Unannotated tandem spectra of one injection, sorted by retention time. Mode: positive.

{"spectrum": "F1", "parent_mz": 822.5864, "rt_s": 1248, "data": [[104.107, 100], [822.588, 84], [184.074, 39], [132.102, 31], [820.628, 3]]}

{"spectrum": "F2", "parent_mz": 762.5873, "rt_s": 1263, "data": [[184.074, 100], [762.588, 73], [760.581, 30], [104.107, 27], [460.401, 20], [85.027, 4]]}

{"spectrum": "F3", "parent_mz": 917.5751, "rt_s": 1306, "data": [[917.577, 100], [639.283, 20], [579.263, 20], [607.256, 12], [552.272, 10], [503.244, 4]]}

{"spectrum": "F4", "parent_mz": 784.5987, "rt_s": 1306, "data": [[184.073, 100], [784.605, 44], [236.149, 12], [86.097, 3]]}

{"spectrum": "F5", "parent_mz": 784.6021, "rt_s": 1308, "data": [[184.073, 100], [784.604, 50], [236.150, 16], [104.107, 3]]}

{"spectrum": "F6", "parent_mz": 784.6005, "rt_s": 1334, "data": [[184.073, 100], [784.605, 53], [236.149, 12], [500.394, 11], [86.097, 3]]}

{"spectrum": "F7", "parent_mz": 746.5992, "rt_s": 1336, "data": [[184.073, 100], [746.600, 19], [104.107, 9], [380.314, 5]]}

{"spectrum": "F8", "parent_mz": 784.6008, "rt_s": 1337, "data": [[184.073, 100], [784.603, 50], [236.149, 12], [500.395, 10], [86.096, 4]]}

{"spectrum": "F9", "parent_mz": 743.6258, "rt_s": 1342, "data": [[184.073, 100], [743.628, 40], [380.316, 24], [116.070, 9], [740.634, 4]]}

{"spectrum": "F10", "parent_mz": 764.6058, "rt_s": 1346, "data": [[184.073, 100], [764.608, 22], [762.617, 8], [236.149, 7], [104.107, 4]]}

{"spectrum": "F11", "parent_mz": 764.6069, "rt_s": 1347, "data": [[184.073, 100], [762.620, 8], [236.150, 5], [86.096, 4], [460.402, 4], [125.000, 4]]}

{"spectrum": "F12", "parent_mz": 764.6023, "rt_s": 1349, "data": [[184.073, 100], [762.617, 9], [236.150, 6], [86.096, 4], [500.392, 4], [125.000, 3]]}

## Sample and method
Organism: Orbicella faveolata
Instrument: impact II
Study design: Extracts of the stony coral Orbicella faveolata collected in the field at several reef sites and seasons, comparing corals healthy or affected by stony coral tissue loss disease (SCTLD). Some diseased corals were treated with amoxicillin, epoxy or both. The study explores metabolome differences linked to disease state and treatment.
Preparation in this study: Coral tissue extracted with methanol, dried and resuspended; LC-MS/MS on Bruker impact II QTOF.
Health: SCTLD present
Treatment: amoxicillin
Time: Fall
Setting: Sand
Material: coral tissue extract
Dataset: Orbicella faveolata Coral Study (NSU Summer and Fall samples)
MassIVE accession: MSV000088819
